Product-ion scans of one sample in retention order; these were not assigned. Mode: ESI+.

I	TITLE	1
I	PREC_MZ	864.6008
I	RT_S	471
(835.5800, 22%)
(836.0816, 17%)
(860.9293, 12%)
(861.2647, 20%)
(861.5980, 15%)
(861.9342, 8%)
(862.2512, 29%)
(862.5853, 34%)
(862.9183, 28%)
(864.6008, 100%)

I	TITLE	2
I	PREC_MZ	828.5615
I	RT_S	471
(157.0938, 8%)
(779.5266, 7%)
(780.1956, 8%)
(825.5696, 30%)
(825.8209, 55%)
(826.0724, 52%)
(826.3239, 37%)
(826.5764, 23%)
(826.8236, 9%)
(828.5615, 100%)

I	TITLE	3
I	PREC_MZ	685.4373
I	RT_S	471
(628.7557, 5%)
(629.0942, 6%)
(662.7794, 7%)
(663.1149, 6%)
(667.4506, 4%)
(682.1289, 13%)
(682.4636, 17%)
(682.7966, 9%)
(683.1302, 4%)
(685.4376, 100%)

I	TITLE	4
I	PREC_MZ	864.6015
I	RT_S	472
(835.5803, 14%)
(836.0832, 9%)
(860.9315, 11%)
(861.2664, 19%)
(861.5999, 16%)
(861.9364, 9%)
(862.2537, 28%)
(862.5869, 39%)
(862.9185, 28%)
(864.6017, 100%)

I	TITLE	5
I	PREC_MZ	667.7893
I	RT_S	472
(519.2602, 3%)
(647.4298, 5%)
(647.7684, 4%)
(648.1070, 46%)
(648.4421, 37%)
(648.7766, 17%)
(649.1094, 10%)
(649.4463, 3%)
(666.1995, 2%)
(667.7889, 100%)

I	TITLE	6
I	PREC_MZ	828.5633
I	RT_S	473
(157.0942, 4%)
(779.5306, 7%)
(779.8619, 7%)
(825.5704, 30%)
(825.8218, 55%)
(826.0753, 51%)
(826.3249, 35%)
(826.5748, 21%)
(826.8293, 10%)
(828.5609, 100%)

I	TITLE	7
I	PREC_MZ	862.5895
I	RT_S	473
(813.5506, 9%)
(813.8869, 12%)
(814.2209, 8%)
(825.8260, 10%)
(826.0704, 9%)
(841.9157, 10%)
(859.1020, 8%)
(860.5953, 8%)
(860.9319, 53%)
(862.5860, 100%)

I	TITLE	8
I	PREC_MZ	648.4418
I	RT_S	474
(117.0564, 1%)
(175.1060, 1%)
(380.2369, 1%)
(389.2441, 1%)
(447.2854, 1%)
(608.4216, 1%)
(629.0962, 1%)
(648.4413, 100%)

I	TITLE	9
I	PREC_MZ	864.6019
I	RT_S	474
(835.5820, 5%)
(836.0810, 4%)
(860.9322, 8%)
(861.2674, 15%)
(861.6013, 12%)
(861.9359, 7%)
(862.2521, 21%)
(862.5875, 32%)
(862.9200, 23%)
(864.6024, 100%)

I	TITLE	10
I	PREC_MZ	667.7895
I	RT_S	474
(647.4352, 2%)
(647.7682, 3%)
(648.1066, 36%)
(648.4413, 29%)
(648.7758, 15%)
(649.1119, 7%)
(649.4428, 2%)
(665.9531, 2%)
(666.2041, 2%)
(667.7891, 100%)

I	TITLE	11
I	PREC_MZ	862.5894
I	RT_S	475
(813.5544, 10%)
(813.8849, 13%)
(814.2205, 10%)
(825.8217, 10%)
(826.0731, 9%)
(841.9161, 9%)
(859.1033, 8%)
(860.5977, 8%)
(860.9332, 52%)
(862.5848, 100%)

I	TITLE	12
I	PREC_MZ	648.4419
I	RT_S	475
(117.0575, 1%)
(389.2426, 1%)
(409.2577, 1%)
(438.2803, 1%)
(447.2873, 1%)
(505.3310, 1%)
(648.4415, 100%)

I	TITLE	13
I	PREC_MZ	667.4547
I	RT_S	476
(447.2866, 1%)
(519.2603, 2%)
(647.4352, 2%)
(647.7702, 2%)
(648.1074, 22%)
(648.4403, 19%)
(648.7761, 14%)
(649.1119, 6%)
(665.9523, 2%)
(667.4540, 100%)

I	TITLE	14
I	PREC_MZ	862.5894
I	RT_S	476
(157.0939, 9%)
(813.5510, 11%)
(813.8855, 10%)
(825.8258, 10%)
(833.2340, 7%)
(841.5809, 8%)
(859.1060, 9%)
(860.5906, 8%)
(860.9326, 54%)
(862.5862, 100%)

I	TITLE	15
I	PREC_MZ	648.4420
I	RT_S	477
(117.0574, 1%)
(186.0988, 1%)
(389.2450, 1%)
(447.2879, 1%)
(648.4415, 100%)

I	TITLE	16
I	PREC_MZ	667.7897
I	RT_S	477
(438.2798, 1%)
(519.2567, 1%)
(648.1073, 21%)
(648.4420, 21%)
(648.7770, 10%)
(649.1097, 4%)
(649.4467, 1%)
(665.9482, 1%)
(666.2060, 2%)
(667.7897, 100%)

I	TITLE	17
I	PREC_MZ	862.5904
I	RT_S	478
(157.0939, 15%)
(813.5512, 8%)
(813.8887, 12%)
(825.5751, 8%)
(825.8231, 9%)
(826.0748, 12%)
(859.1047, 10%)
(860.5879, 8%)
(860.9330, 64%)
(862.5874, 100%)

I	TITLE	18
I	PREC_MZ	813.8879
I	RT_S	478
(648.1052, 4%)
(789.5364, 5%)
(789.8704, 8%)
(811.0681, 9%)
(811.3148, 16%)
(811.5609, 15%)
(811.8129, 12%)
(812.0638, 6%)
(812.3162, 4%)
(813.8870, 100%)

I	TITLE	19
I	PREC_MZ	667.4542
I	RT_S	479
(389.2412, 1%)
(467.3039, 1%)
(519.2601, 1%)
(648.1060, 13%)
(648.4412, 14%)
(648.7755, 10%)
(649.1088, 4%)
(649.4409, 1%)
(665.9509, 1%)
(667.4536, 100%)

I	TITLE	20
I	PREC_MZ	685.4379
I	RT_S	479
(667.4519, 20%)
(667.7875, 14%)
(668.1239, 9%)
(681.7958, 4%)
(682.1290, 33%)
(682.4647, 39%)
(682.7971, 27%)
(683.1320, 12%)
(683.4669, 5%)
(685.4380, 100%)

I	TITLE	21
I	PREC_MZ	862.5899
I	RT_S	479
(157.0937, 15%)
(813.5530, 11%)
(813.8861, 13%)
(814.2195, 10%)
(825.8214, 15%)
(841.9149, 9%)
(859.1016, 15%)
(859.6019, 10%)
(860.9305, 76%)
(862.5863, 100%)

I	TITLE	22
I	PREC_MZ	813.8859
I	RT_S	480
(760.5143, 7%)
(765.5146, 5%)
(789.5397, 6%)
(789.8612, 6%)
(811.0615, 11%)
(811.3110, 18%)
(811.5612, 14%)
(811.8136, 16%)
(812.0596, 8%)
(813.8868, 100%)

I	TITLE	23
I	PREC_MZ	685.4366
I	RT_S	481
(667.1169, 5%)
(667.4523, 19%)
(667.7870, 16%)
(668.1207, 8%)
(682.1293, 31%)
(682.4622, 48%)
(682.7973, 30%)
(683.1318, 14%)
(683.4700, 5%)
(685.4359, 100%)

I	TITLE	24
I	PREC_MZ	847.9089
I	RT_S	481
(685.4357, 9%)
(686.4392, 7%)
(798.8732, 5%)
(799.5432, 7%)
(818.8926, 4%)
(825.5681, 5%)
(825.8221, 5%)
(826.0707, 7%)
(828.5551, 4%)
(847.9070, 100%)

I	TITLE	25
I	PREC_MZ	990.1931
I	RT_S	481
(864.6036, 5%)
(865.1005, 8%)
(930.2991, 6%)
(930.6310, 10%)
(930.9648, 7%)
(960.6692, 20%)
(961.1694, 18%)
(961.6729, 8%)
(988.6805, 19%)
(990.1908, 100%)

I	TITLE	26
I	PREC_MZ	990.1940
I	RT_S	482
(864.6082, 3%)
(865.1005, 5%)
(930.2985, 9%)
(930.6302, 9%)
(930.9635, 8%)
(960.6687, 13%)
(961.1675, 12%)
(961.6781, 7%)
(988.6833, 16%)
(990.1935, 100%)

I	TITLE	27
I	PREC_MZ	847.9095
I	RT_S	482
(685.4357, 9%)
(789.8622, 5%)
(798.8733, 8%)
(799.2120, 8%)
(799.5372, 8%)
(825.5742, 5%)
(825.8243, 8%)
(826.0735, 8%)
(826.3262, 7%)
(847.9095, 100%)

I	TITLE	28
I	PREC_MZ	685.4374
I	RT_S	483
(667.1171, 5%)
(667.4538, 26%)
(667.7869, 21%)
(668.1211, 14%)
(682.1297, 41%)
(682.4627, 58%)
(682.7977, 28%)
(683.1331, 18%)
(683.4657, 8%)
(685.4376, 100%)

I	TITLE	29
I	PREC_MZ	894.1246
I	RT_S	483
(832.8992, 9%)
(833.2337, 10%)
(833.5679, 10%)
(833.9028, 6%)
(847.9086, 6%)
(848.2405, 5%)
(864.6010, 27%)
(865.1023, 22%)
(865.6044, 11%)
(894.1241, 100%)

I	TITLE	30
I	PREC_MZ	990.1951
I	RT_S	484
(865.1048, 2%)
(930.3022, 7%)
(930.6332, 10%)
(930.9728, 6%)
(931.3007, 4%)
(960.6693, 6%)
(961.1722, 6%)
(961.6775, 3%)
(988.6848, 12%)
(990.1964, 100%)

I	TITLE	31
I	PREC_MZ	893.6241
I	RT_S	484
(832.9028, 9%)
(833.2336, 11%)
(833.5679, 9%)
(847.9134, 5%)
(864.6054, 15%)
(865.1025, 10%)
(865.6066, 6%)
(867.2573, 6%)
(867.5925, 5%)
(893.6243, 100%)

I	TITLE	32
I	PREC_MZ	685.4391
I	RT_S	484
(667.1163, 4%)
(667.4550, 32%)
(667.7909, 25%)
(668.1262, 14%)
(682.1312, 36%)
(682.4657, 54%)
(682.7995, 28%)
(683.1337, 14%)
(683.4680, 6%)
(685.4391, 100%)

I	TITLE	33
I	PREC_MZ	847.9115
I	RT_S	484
(685.4393, 9%)
(798.8807, 6%)
(799.2147, 9%)
(799.5475, 7%)
(823.8937, 5%)
(825.5703, 6%)
(825.8237, 11%)
(826.0778, 8%)
(826.3239, 6%)
(847.9128, 100%)

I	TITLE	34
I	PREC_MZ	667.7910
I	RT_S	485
(117.0571, 1%)
(409.2620, 1%)
(447.2880, 1%)
(467.3012, 1%)
(648.1104, 2%)
(648.4416, 1%)
(648.7772, 1%)
(665.9533, 1%)
(666.2066, 1%)
(667.7902, 100%)

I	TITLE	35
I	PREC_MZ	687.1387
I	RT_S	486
(666.7813, 3%)
(667.1193, 3%)
(667.4559, 38%)
(667.7902, 35%)
(668.1256, 18%)
(668.4603, 9%)
(668.7943, 2%)
(685.4395, 100%)
(687.1384, 96%)

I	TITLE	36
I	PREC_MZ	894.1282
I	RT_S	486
(832.9011, 7%)
(833.2374, 9%)
(833.5691, 7%)
(833.9020, 4%)
(847.9139, 3%)
(864.6039, 6%)
(865.1068, 5%)
(865.6025, 3%)
(867.5942, 4%)
(894.1265, 100%)

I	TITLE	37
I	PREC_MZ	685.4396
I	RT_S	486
(667.4545, 36%)
(667.7897, 29%)
(668.1257, 17%)
(668.4560, 5%)
(682.1311, 32%)
(682.4655, 43%)
(682.7994, 26%)
(683.1330, 11%)
(683.4636, 6%)
(685.4384, 100%)

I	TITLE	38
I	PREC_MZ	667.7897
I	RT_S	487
(117.0567, 1%)
(389.2414, 1%)
(438.2802, 1%)
(447.2886, 1%)
(467.3019, 1%)
(496.3266, 1%)
(648.1089, 1%)
(648.4380, 1%)
(666.2009, 1%)
(667.7892, 100%)

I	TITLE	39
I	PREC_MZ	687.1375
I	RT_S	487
(666.7802, 2%)
(667.1176, 3%)
(667.4544, 36%)
(667.7886, 28%)
(668.1244, 17%)
(668.4589, 9%)
(668.7917, 3%)
(685.4379, 84%)
(687.1374, 100%)

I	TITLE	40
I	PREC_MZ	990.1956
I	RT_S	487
(881.9280, 2%)
(930.2991, 5%)
(930.6313, 7%)
(930.9631, 7%)
(931.3056, 3%)
(931.6306, 2%)
(964.6506, 2%)
(964.9968, 2%)
(988.6849, 6%)
(990.1943, 100%)

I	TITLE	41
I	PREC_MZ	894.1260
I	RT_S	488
(832.8998, 7%)
(833.2361, 8%)
(833.5693, 7%)
(833.9016, 3%)
(847.9089, 2%)
(864.6049, 3%)
(867.2571, 3%)
(867.5936, 3%)
(867.9268, 2%)
(894.1244, 100%)

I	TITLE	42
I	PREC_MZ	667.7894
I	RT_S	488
(117.0565, 1%)
(380.2359, 1%)
(389.2428, 1%)
(409.2590, 1%)
(438.2848, 1%)
(447.2867, 1%)
(467.3028, 1%)
(505.3285, 1%)
(666.2015, 1%)
(667.7891, 100%)

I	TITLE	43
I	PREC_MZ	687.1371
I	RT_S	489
(667.4561, 31%)
(667.7889, 27%)
(668.1223, 14%)
(668.4572, 8%)
(668.7907, 2%)
(685.4382, 87%)
(687.1370, 100%)

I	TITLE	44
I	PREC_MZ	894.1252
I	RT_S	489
(157.0937, 3%)
(832.8969, 7%)
(833.2352, 7%)
(833.5701, 5%)
(833.9045, 3%)
(847.9097, 2%)
(867.2554, 3%)
(867.5962, 3%)
(867.9236, 3%)
(894.1254, 100%)

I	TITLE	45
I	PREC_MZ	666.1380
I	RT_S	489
(117.0565, 78%)
(175.1072, 61%)
(186.0993, 60%)
(389.2419, 100%)
(409.2610, 54%)
(447.2863, 99%)
(621.4213, 58%)
(662.4423, 59%)
(662.7808, 70%)
(663.4511, 70%)

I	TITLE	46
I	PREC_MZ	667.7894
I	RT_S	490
(117.0573, 1%)
(175.1062, 1%)
(186.0995, 1%)
(389.2417, 1%)
(409.2578, 1%)
(438.2836, 1%)
(447.2857, 1%)
(665.9514, 1%)
(666.2037, 1%)
(667.7890, 100%)

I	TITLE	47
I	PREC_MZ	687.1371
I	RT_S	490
(667.4538, 14%)
(667.7897, 14%)
(668.1243, 7%)
(668.4585, 4%)
(685.4379, 100%)
(687.1367, 64%)

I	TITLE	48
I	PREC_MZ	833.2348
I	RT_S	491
(667.4515, 5%)
(667.7850, 8%)
(668.1163, 6%)
(685.4393, 41%)
(686.4427, 19%)
(687.4482, 4%)
(784.5363, 6%)
(791.2817, 6%)
(808.8853, 5%)
(833.2333, 100%)

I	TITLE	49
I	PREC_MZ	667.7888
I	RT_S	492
(117.0558, 1%)
(186.0981, 1%)
(389.2420, 1%)
(409.2576, 1%)
(438.2813, 1%)
(447.2867, 1%)
(467.3038, 1%)
(665.9521, 1%)
(666.2023, 1%)
(667.7881, 100%)

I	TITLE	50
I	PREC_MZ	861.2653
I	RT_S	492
(825.8243, 7%)
(826.0720, 8%)
(826.3204, 8%)
(832.9016, 13%)
(833.2312, 15%)
(833.5673, 11%)
(840.3323, 6%)
(840.5842, 6%)
(857.9104, 7%)
(861.2648, 100%)

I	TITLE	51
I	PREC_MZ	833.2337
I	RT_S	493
(667.7830, 6%)
(668.1181, 6%)
(685.4365, 89%)
(686.4395, 40%)
(687.1345, 5%)
(687.4457, 10%)
(791.5223, 5%)
(809.2176, 8%)
(809.5484, 6%)
(833.2339, 100%)

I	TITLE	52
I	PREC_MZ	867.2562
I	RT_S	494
(818.5594, 7%)
(825.5697, 10%)
(825.8234, 18%)
(826.0720, 23%)
(826.3214, 15%)
(826.5735, 7%)
(864.5970, 11%)
(865.0982, 13%)
(865.6043, 20%)
(867.2564, 100%)

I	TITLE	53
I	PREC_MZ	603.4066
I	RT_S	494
(104.9560, 3%)
(157.0941, 2%)
(172.9544, 2%)
(186.9699, 3%)
(519.2597, 20%)
(520.2599, 6%)
(589.7170, 2%)
(600.0775, 2%)
(601.5554, 3%)
(603.4067, 100%)

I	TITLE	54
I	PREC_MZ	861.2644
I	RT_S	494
(825.8187, 8%)
(826.0740, 9%)
(832.8973, 9%)
(833.2292, 12%)
(833.5684, 7%)
(840.5793, 7%)
(841.0847, 6%)
(857.5733, 6%)
(857.9135, 12%)
(861.2641, 100%)

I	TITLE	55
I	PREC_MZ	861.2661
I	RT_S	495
(825.8236, 7%)
(826.0764, 6%)
(832.9017, 7%)
(833.2302, 10%)
(833.5652, 8%)
(837.9041, 6%)
(840.5782, 7%)
(857.9074, 7%)
(858.2454, 7%)
(861.2652, 100%)

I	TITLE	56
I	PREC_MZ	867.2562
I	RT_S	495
(818.5615, 7%)
(825.5714, 12%)
(825.8240, 19%)
(826.0726, 22%)
(826.3276, 13%)
(826.5692, 6%)
(864.6076, 8%)
(865.1050, 10%)
(865.6067, 21%)
(867.2565, 100%)

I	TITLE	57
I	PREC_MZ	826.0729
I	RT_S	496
(685.4339, 14%)
(686.4400, 25%)
(687.1334, 14%)
(687.4598, 12%)
(769.8594, 16%)
(823.5562, 26%)
(823.8909, 26%)
(824.2195, 15%)
(824.5545, 14%)
(826.0735, 100%)

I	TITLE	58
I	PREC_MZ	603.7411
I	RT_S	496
(104.9554, 2%)
(157.0986, 2%)
(166.9816, 2%)
(172.9523, 3%)
(186.9695, 4%)
(519.2589, 27%)
(520.2601, 8%)
(601.4630, 2%)
(601.5685, 3%)
(603.7397, 100%)

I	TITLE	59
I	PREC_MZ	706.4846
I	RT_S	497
(551.3270, 10%)
(607.3907, 13%)
(663.4541, 12%)
(686.4640, 8%)
(686.8033, 61%)
(687.1370, 46%)
(687.4720, 25%)
(687.8042, 11%)
(703.7164, 8%)
(706.4839, 100%)

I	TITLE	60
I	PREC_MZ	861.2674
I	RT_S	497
(825.8285, 7%)
(832.8943, 6%)
(833.2337, 7%)
(837.5645, 6%)
(840.3343, 6%)
(840.5859, 7%)
(840.8403, 6%)
(857.9131, 6%)
(858.2454, 7%)
(861.2666, 100%)

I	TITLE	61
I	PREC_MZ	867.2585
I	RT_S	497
(818.5622, 7%)
(825.5698, 9%)
(825.8213, 17%)
(826.0753, 21%)
(826.3247, 15%)
(826.5779, 8%)
(864.6021, 8%)
(865.0976, 7%)
(865.6052, 18%)
(867.2555, 100%)

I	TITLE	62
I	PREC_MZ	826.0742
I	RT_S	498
(685.4382, 19%)
(686.4426, 28%)
(687.1336, 15%)
(769.5253, 13%)
(769.8552, 11%)
(823.5571, 26%)
(823.8908, 29%)
(824.2267, 19%)
(824.5561, 12%)
(826.0756, 100%)

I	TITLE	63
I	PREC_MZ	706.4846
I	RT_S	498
(495.2642, 5%)
(551.3248, 10%)
(607.3922, 9%)
(663.4562, 11%)
(686.8023, 46%)
(687.1370, 40%)
(687.4699, 21%)
(687.8055, 8%)
(703.4681, 5%)
(706.4850, 100%)

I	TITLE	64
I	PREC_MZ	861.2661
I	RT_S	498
(825.8263, 8%)
(826.3284, 5%)
(833.2332, 7%)
(837.9034, 6%)
(840.5886, 7%)
(840.8396, 6%)
(857.5825, 7%)
(857.9117, 9%)
(858.2536, 9%)
(861.2672, 100%)

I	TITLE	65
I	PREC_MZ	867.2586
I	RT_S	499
(685.4341, 8%)
(687.1353, 7%)
(825.5668, 14%)
(825.8234, 19%)
(826.0731, 20%)
(826.3224, 17%)
(864.5968, 11%)
(865.0970, 8%)
(865.6106, 26%)
(867.2567, 100%)

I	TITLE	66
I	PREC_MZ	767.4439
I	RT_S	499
(102.0915, 7%)
(685.4378, 100%)
(686.4414, 51%)
(686.8031, 10%)
(687.4473, 13%)
(706.4834, 9%)
(764.8526, 13%)
(765.1874, 15%)
(765.5197, 15%)
(765.7565, 7%)

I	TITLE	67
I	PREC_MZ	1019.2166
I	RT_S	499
(186.1005, 2%)
(900.9584, 2%)
(901.2814, 2%)
(923.1539, 2%)
(964.3198, 2%)
(964.6564, 6%)
(989.6923, 2%)
(990.1847, 3%)
(1017.7070, 7%)
(1019.2155, 100%)

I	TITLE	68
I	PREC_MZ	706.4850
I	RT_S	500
(495.2631, 3%)
(551.3277, 6%)
(607.3906, 9%)
(608.3944, 3%)
(663.4546, 7%)
(686.8004, 36%)
(687.1360, 34%)
(687.4709, 15%)
(687.8047, 9%)
(706.4838, 100%)

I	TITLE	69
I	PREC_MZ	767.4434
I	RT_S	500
(685.4385, 100%)
(686.4415, 51%)
(686.8002, 8%)
(687.1362, 7%)
(687.4503, 14%)
(706.1498, 7%)
(706.4826, 8%)
(764.8521, 12%)
(765.1880, 14%)
(765.5197, 12%)

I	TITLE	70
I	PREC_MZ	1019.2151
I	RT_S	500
(175.1084, 3%)
(686.8028, 2%)
(901.2819, 2%)
(901.6086, 2%)
(964.3286, 2%)
(964.6557, 3%)
(964.9926, 2%)
(990.2019, 2%)
(1017.7089, 6%)
(1019.2161, 100%)

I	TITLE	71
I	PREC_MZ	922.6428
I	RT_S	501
(861.2650, 9%)
(866.9253, 8%)
(867.2593, 13%)
(867.5930, 9%)
(901.2795, 9%)
(901.6139, 8%)
(920.2955, 8%)
(920.6288, 11%)
(920.9629, 10%)
(922.6443, 100%)

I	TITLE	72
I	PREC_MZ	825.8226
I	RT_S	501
(685.4419, 25%)
(686.4420, 58%)
(687.4598, 17%)
(769.5248, 17%)
(769.8561, 14%)
(780.2741, 18%)
(822.8854, 17%)
(823.2256, 24%)
(823.5581, 26%)
(825.8241, 100%)

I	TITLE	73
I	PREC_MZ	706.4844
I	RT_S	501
(495.2624, 4%)
(551.3263, 6%)
(607.3895, 8%)
(663.4554, 7%)
(664.4554, 4%)
(686.8011, 34%)
(687.1357, 27%)
(687.4710, 14%)
(687.8044, 8%)
(706.4836, 100%)

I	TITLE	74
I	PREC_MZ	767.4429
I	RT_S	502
(685.4376, 100%)
(686.4411, 56%)
(686.8015, 6%)
(687.4496, 13%)
(706.1478, 6%)
(706.4846, 11%)
(706.8195, 6%)
(764.8515, 9%)
(765.1841, 11%)
(765.5159, 9%)

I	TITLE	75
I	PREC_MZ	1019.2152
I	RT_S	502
(117.0559, 2%)
(175.1049, 2%)
(900.9350, 1%)
(901.6118, 1%)
(934.9805, 2%)
(964.3231, 1%)
(964.6533, 1%)
(964.9943, 2%)
(1017.7103, 5%)
(1019.2144, 100%)

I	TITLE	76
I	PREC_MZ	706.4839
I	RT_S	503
(495.2635, 2%)
(551.3251, 5%)
(607.3901, 5%)
(663.4534, 6%)
(664.4590, 3%)
(686.8008, 28%)
(687.1359, 27%)
(687.4702, 14%)
(687.8044, 6%)
(706.4835, 100%)

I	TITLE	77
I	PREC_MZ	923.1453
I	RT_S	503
(861.2642, 6%)
(861.5946, 5%)
(867.2562, 6%)
(901.2761, 6%)
(901.6125, 6%)
(920.2950, 7%)
(920.6269, 11%)
(920.9623, 8%)
(921.2953, 6%)
(923.1452, 100%)

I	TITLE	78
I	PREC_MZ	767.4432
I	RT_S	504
(685.4363, 100%)
(686.4399, 58%)
(687.1342, 10%)
(687.4479, 12%)
(706.1479, 13%)
(706.4822, 13%)
(706.8176, 9%)
(764.8495, 10%)
(765.1836, 12%)
(765.5205, 10%)

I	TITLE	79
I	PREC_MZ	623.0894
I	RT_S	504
(157.0949, 2%)
(177.0940, 1%)
(371.2324, 1%)
(475.9896, 1%)
(477.9839, 2%)
(539.9999, 4%)
(558.0134, 1%)
(619.4223, 1%)
(621.4153, 2%)
(623.0885, 100%)

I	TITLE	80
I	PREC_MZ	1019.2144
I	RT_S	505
(186.0976, 2%)
(900.9427, 3%)
(901.2780, 2%)
(901.6071, 2%)
(923.1423, 2%)
(924.1474, 2%)
(964.6567, 2%)
(999.0061, 2%)
(1017.6977, 3%)
(1019.2133, 100%)

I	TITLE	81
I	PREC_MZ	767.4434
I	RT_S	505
(685.4365, 100%)
(686.4411, 51%)
(687.1352, 9%)
(687.4514, 13%)
(706.1489, 14%)
(706.4822, 17%)
(706.8165, 9%)
(764.8486, 9%)
(765.1860, 11%)
(765.5192, 8%)

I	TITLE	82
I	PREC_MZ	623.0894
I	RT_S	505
(99.0454, 1%)
(157.0952, 2%)
(206.1155, 2%)
(371.2317, 1%)
(477.9853, 1%)
(540.0045, 3%)
(558.0134, 3%)
(609.0710, 1%)
(621.4167, 4%)
(623.0889, 100%)

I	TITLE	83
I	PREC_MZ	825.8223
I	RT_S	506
(685.4362, 22%)
(686.4417, 39%)
(687.1327, 12%)
(687.4611, 15%)
(769.8558, 12%)
(822.8976, 16%)
(823.2269, 21%)
(823.5523, 20%)
(823.8978, 14%)
(825.8193, 100%)

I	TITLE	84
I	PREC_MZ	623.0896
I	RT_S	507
(99.0433, 2%)
(157.0933, 3%)
(206.1173, 1%)
(429.2750, 1%)
(477.9837, 2%)
(540.0084, 3%)
(558.0175, 1%)
(608.7498, 1%)
(621.4286, 3%)
(623.0887, 100%)

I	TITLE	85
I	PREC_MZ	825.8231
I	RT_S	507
(685.4393, 15%)
(686.4427, 29%)
(686.8006, 12%)
(687.4629, 12%)
(769.5250, 14%)
(822.8911, 20%)
(823.2273, 20%)
(823.5626, 18%)
(823.8924, 13%)
(825.8217, 100%)

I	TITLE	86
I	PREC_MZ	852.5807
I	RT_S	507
(104.9564, 3%)
(186.9700, 4%)
(685.4366, 100%)
(686.4402, 53%)
(686.8060, 3%)
(687.1392, 4%)
(687.4442, 13%)
(706.1461, 3%)
(706.4859, 3%)
(852.5795, 47%)

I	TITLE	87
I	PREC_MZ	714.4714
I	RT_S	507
(686.1287, 2%)
(686.4587, 2%)
(686.8003, 83%)
(687.1357, 100%)
(687.4713, 58%)
(687.8044, 32%)
(688.1384, 16%)
(688.4722, 6%)
(711.4785, 6%)
(711.8131, 2%)

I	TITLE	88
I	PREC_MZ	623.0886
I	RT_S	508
(157.0944, 2%)
(177.0913, 1%)
(186.9676, 2%)
(331.9429, 1%)
(371.2261, 1%)
(477.9853, 3%)
(539.9989, 5%)
(558.0160, 1%)
(621.4144, 3%)
(623.0876, 100%)

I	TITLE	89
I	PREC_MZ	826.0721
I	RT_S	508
(686.4383, 13%)
(769.5191, 17%)
(780.2689, 15%)
(780.5220, 12%)
(780.7661, 13%)
(822.8911, 15%)
(823.2311, 22%)
(823.5605, 21%)
(823.8925, 13%)
(826.0732, 100%)

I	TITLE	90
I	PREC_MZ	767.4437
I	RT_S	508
(685.4362, 100%)
(686.4401, 55%)
(686.8018, 18%)
(687.1368, 16%)
(706.1483, 50%)
(706.4839, 58%)
(706.8164, 38%)
(707.1499, 15%)
(764.8461, 18%)
(765.1854, 20%)

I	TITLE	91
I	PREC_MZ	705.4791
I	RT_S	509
(551.3267, 9%)
(607.3915, 10%)
(663.4514, 11%)
(664.4603, 7%)
(686.8013, 62%)
(687.1351, 62%)
(687.4678, 32%)
(687.8038, 19%)
(702.1469, 11%)
(705.4770, 100%)

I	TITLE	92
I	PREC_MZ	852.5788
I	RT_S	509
(685.4358, 83%)
(686.4398, 41%)
(686.7977, 7%)
(687.1348, 7%)
(687.4533, 12%)
(706.1483, 7%)
(798.8758, 7%)
(805.7880, 6%)
(828.5565, 7%)
(852.5788, 100%)

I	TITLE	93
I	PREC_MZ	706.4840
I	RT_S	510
(389.2404, 1%)
(447.2849, 1%)
(551.3257, 1%)
(607.3908, 1%)
(663.4530, 2%)
(686.8019, 10%)
(687.1349, 9%)
(687.4713, 5%)
(687.8044, 2%)
(706.4832, 100%)

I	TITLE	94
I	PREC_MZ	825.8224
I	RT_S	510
(686.4415, 13%)
(769.5213, 16%)
(780.2723, 18%)
(803.5462, 14%)
(804.2198, 13%)
(822.8892, 25%)
(823.2277, 29%)
(823.5651, 25%)
(823.8952, 13%)
(825.8214, 100%)

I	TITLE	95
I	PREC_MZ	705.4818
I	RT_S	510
(389.2437, 5%)
(438.2790, 8%)
(447.2877, 6%)
(663.4527, 7%)
(686.8027, 45%)
(687.1361, 53%)
(687.4697, 31%)
(687.8045, 11%)
(702.1461, 5%)
(705.4774, 100%)

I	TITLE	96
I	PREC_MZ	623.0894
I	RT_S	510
(104.9560, 3%)
(157.0930, 3%)
(186.9722, 4%)
(196.9676, 4%)
(393.9605, 2%)
(477.9854, 4%)
(539.9979, 7%)
(620.4240, 2%)
(621.4217, 4%)
(623.0878, 100%)

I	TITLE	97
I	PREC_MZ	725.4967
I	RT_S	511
(685.4368, 100%)
(686.4404, 49%)
(687.4449, 11%)
(705.8088, 2%)
(706.1489, 12%)
(706.4838, 10%)
(706.8188, 7%)
(707.1510, 4%)
(721.8281, 2%)
(725.4962, 23%)

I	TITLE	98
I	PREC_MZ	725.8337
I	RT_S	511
(685.4377, 100%)
(686.4413, 47%)
(687.4467, 12%)
(705.4789, 2%)
(706.1489, 18%)
(706.4843, 16%)
(706.8194, 9%)
(707.1544, 4%)
(707.4828, 3%)
(725.8328, 34%)

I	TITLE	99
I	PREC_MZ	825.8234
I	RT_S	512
(706.4875, 14%)
(769.5269, 11%)
(780.2734, 10%)
(803.8863, 11%)
(806.0396, 10%)
(822.8926, 18%)
(823.2311, 25%)
(823.5644, 23%)
(823.8922, 11%)
(825.8235, 100%)

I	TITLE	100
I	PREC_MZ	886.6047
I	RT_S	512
(837.9078, 8%)
(838.2408, 7%)
(840.3278, 7%)
(840.5831, 9%)
(860.9347, 26%)
(861.2719, 34%)
(861.6000, 30%)
(861.9395, 16%)
(862.2686, 8%)
(886.6036, 100%)

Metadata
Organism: Paenibacillus
Instrument: impact HD
Treatment: no additive
Medium: Nutrient Broth
Time: 96 h
Material: bacterial culture extract
Title: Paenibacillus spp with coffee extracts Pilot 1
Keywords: Paenibacillus, Coffee
MassIVE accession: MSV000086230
